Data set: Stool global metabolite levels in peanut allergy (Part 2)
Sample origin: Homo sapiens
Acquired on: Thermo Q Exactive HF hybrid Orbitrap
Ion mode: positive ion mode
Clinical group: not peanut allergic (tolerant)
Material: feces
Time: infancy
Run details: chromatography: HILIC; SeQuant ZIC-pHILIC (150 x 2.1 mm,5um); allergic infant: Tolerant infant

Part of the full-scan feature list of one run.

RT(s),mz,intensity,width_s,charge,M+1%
401,107.8817,2.0e5,11,-,-
401,77.7581,1.1e5,15,-,-
401,138.5675,1.0e5,15,-,-
402,280.1285,2.3e5,9,-,-
402,77.9426,1.8e5,14,-,-
402,155.0930,1.2e5,20,-,-
402,77.8259,1.2e5,14,-,-
402,159.0662,1.2e5,14,-,-
402,184.4827,1.1e5,11,-,-
402,96.2269,1.0e5,22,-,-
402,96.2247,1.0e5,24,-,-
402,70.6971,9.7e4,14,-,-
403,113.6878,2.6e5,16,-,-
403,77.9455,1.2e5,9,-,-
403,86.3643,1.1e5,25,-,-
403,70.7001,8.9e4,12,-,-
405,392.1884,5.7e5,15,1,13
405,362.1650,2.6e5,8,-,-
405,107.8796,1.9e5,13,-,-
405,230.1387,1.3e5,13,-,-
405,159.0707,1.2e5,13,-,-
405,107.8781,1.2e5,24,-,-
405,86.3630,1.2e5,14,-,-
405,70.6983,9.1e4,16,-,-
406,142.0695,6.8e5,7,-,-
406,135.1018,5.0e5,17,-,-
406,189.1240,3.1e5,23,-,-
406,226.3136,2.5e5,17,-,-
406,166.0345,2.4e5,26,-,-
406,294.1103,2.4e5,15,-,-
406,227.2486,1.9e5,15,-,-
406,112.0512,1.8e5,13,-,-
406,252.2439,1.3e5,34,-,-
406,189.0873,1.2e5,23,-,-
406,202.1804,1.1e5,11,-,-
407,339.1429,3.1e5,14,-,-
409,113.7786,5.0e5,12,-,-
409,128.0711,2.1e5,6,-,-
409,182.1031,1.7e5,7,-,-
409,77.7919,9.2e4,15,-,-
410,146.1180,6.7e5,16,-,-
410,114.0481,4.4e5,13,-,-
410,152.1284,2.3e5,24,-,-
410,134.0814,2.2e5,12,-,-
410,170.0925,2.1e5,22,-,-
410,139.0181,2.0e5,20,-,-
410,141.0962,1.0e5,14,-,-
412,218.1396,5.4e5,23,-,-
412,326.1441,4.7e5,16,-,-
412,118.0869,4.1e5,13,-,-
412,305.1653,3.7e5,14,-,-
412,174.0762,3.2e5,12,-,-
412,852.5099,2.0e5,15,-,-
412,193.0975,2.0e5,20,-,-
413,95.0611,5.7e5,17,-,-
413,339.1394,3.7e5,14,-,-
413,132.1023,3.5e5,12,-,-
413,166.1243,3.0e5,7,-,-
413,242.1569,2.4e5,20,-,-
413,158.0815,2.3e5,11,-,-
413,226.0820,1.9e5,17,-,-
413,325.1524,1.8e5,8,-,-
413,203.1028,1.7e5,16,-,-
413,146.9806,1.5e5,23,-,-
413,360.1874,1.2e5,14,-,-
415,305.1625,4.4e5,12,-,-
415,294.1128,2.5e5,8,-,-
415,179.0569,2.2e5,7,-,-
415,125.0712,1.9e5,9,-,-
415,503.2766,1.9e5,20,-,-
415,411.1713,1.8e5,7,-,-
415,112.0874,1.2e5,8,-,-
415,96.2340,1.1e5,9,-,-
416,132.0660,6.0e5,17,-,-
416,188.0542,2.6e5,9,-,-
416,208.0634,2.4e5,19,-,-
416,226.0832,2.3e5,9,-,-
416,270.1542,1.9e5,10,-,-
416,255.1441,1.8e5,12,-,-
416,407.2234,1.6e5,19,-,-
416,503.2813,1.5e5,10,-,-
416,252.0888,1.3e5,20,-,-
416,296.1152,1.3e5,16,-,-
416,325.1557,1.2e5,12,-,-
418,298.1158,2.6e5,19,-,-
418,252.6457,2.2e5,12,-,-
418,246.1075,1.9e5,21,-,-
418,228.1453,1.6e5,7,-,-
418,283.1385,1.4e5,26,-,-
418,91.0549,1.4e5,17,-,-
418,323.0652,1.3e5,14,-,-
418,111.0557,1.2e5,10,-,-
418,245.1488,1.1e5,16,-,-
419,250.1297,3.1e5,26,-,-
419,234.0759,2.5e5,10,-,-
419,246.1097,2.2e5,10,-,-
419,122.0640,2.1e5,9,-,-
419,188.0686,1.7e5,12,-,-
419,229.1177,1.4e5,29,-,-
419,218.1025,1.3e5,7,-,-
419,312.1023,1.2e5,15,-,-
419,228.0973,1.2e5,13,-,-
419,324.1559,1.2e5,10,-,-
419,340.1339,1.2e5,10,-,-
419,275.1087,1.2e5,12,-,-
419,100.1127,1.0e5,16,-,-
421,250.1042,6.3e5,15,-,-
421,247.1284,4.0e5,16,-,-
421,301.0837,3.3e5,16,-,-
421,134.0816,3.2e5,9,-,-
421,298.1130,3.0e5,14,-,-
421,144.0813,2.6e5,10,-,-
421,213.0977,2.5e5,6,-,-
421,120.1048,2.4e5,14,-,-
421,105.0665,2.2e5,16,-,-
421,163.0798,1.9e5,4,-,-
421,407.2188,1.9e5,15,-,-
421,190.0866,1.8e5,14,-,-
421,166.1636,1.5e5,13,-,-
421,207.1123,1.5e5,14,-,-
421,276.1430,1.4e5,19,-,-
421,326.0362,1.4e5,10,-,-
421,346.1323,1.3e5,9,-,-
421,418.2071,1.2e5,6,-,-
421,340.1306,1.2e5,14,-,-
421,290.1240,1.1e5,10,-,-
421,166.1179,9.3e4,9,-,-
422,175.1106,6.2e5,8,-,-
422,230.1572,4.9e5,22,-,-
422,107.0494,3.5e5,18,-,-
422,208.0648,3.4e5,13,-,-
422,281.1145,2.1e5,14,-,-
422,281.1119,2.0e5,20,-,-
422,295.1566,1.9e5,19,-,-
422,70.0659,1.8e5,9,-,-
422,182.0813,1.6e5,12,-,-
422,331.1671,1.6e5,9,-,-
422,166.0091,1.6e5,9,-,-
422,160.0430,1.5e5,10,-,-
422,316.1354,1.5e5,20,-,-
422,210.0753,1.5e5,16,-,-
422,200.1027,1.2e5,9,-,-
422,323.0690,1.2e5,13,-,-
422,356.1262,1.1e5,31,-,-
422,160.0972,1.1e5,13,-,-
422,211.1069,1.1e5,15,-,-
422,149.0238,1.1e5,17,-,-
422,166.1138,1.0e5,9,-,-
422,219.1341,9.8e4,15,-,-
424,250.1059,4.3e5,11,-,-
424,159.1133,4.1e5,13,-,-
424,250.1273,3.2e5,24,-,-
424,301.0869,2.9e5,15,-,-
424,247.1300,2.7e5,9,-,-
424,120.0572,2.4e5,12,-,-
424,158.0928,2.1e5,13,-,-
424,158.1181,2.1e5,17,-,-
424,236.1828,1.9e5,14,-,-
424,137.0688,1.8e5,10,-,-
424,331.1270,1.1e5,10,-,-
424,332.2056,1.1e5,9,-,-
424,180.1599,1.1e5,37,-,-
424,150.0766,1.1e5,11,-,-
424,287.1235,1.1e5,10,-,-
424,204.0869,1.1e5,15,-,-
424,331.1492,1.1e5,12,-,-
424,270.1559,1.1e5,4,-,-
424,141.1026,1.1e5,16,-,-
424,188.0744,1.0e5,9,-,-
424,167.0697,1.0e5,11,-,-
424,77.0390,9.0e4,10,-,-
425,118.0656,5.0e5,12,-,-
425,131.0496,3.9e5,17,-,-
425,164.0744,2.1e5,15,-,-
425,171.1498,1.9e5,7,-,-
425,207.1136,1.6e5,11,-,-
425,331.1633,1.6e5,13,-,-
425,283.1415,1.5e5,21,-,-
425,251.1251,1.4e5,7,-,-
425,88.0401,1.4e5,18,-,-
425,210.0511,1.3e5,12,-,-
425,224.1275,1.2e5,23,-,-
425,165.6185,1.1e5,12,-,-
425,252.0911,1.1e5,15,-,-
425,186.0765,1.1e5,14,-,-
425,177.0952,9.5e4,16,-,-
425,111.0816,9.4e4,10,-,-
426,217.1192,4.0e5,25,-,-
426,107.0499,3.9e5,14,-,-
426,187.1080,3.6e5,21,-,-
426,166.0511,3.6e5,17,-,-
426,137.0745,2.7e5,6,-,-
426,181.0535,2.6e5,8,-,-
426,165.5786,2.6e5,14,-,-
426,166.5966,2.3e5,14,-,-
426,266.1043,2.0e5,21,-,-
426,111.0921,2.0e5,11,-,-
426,160.0312,1.9e5,15,-,-
426,162.1129,1.8e5,22,-,-
426,179.0817,1.6e5,25,-,-
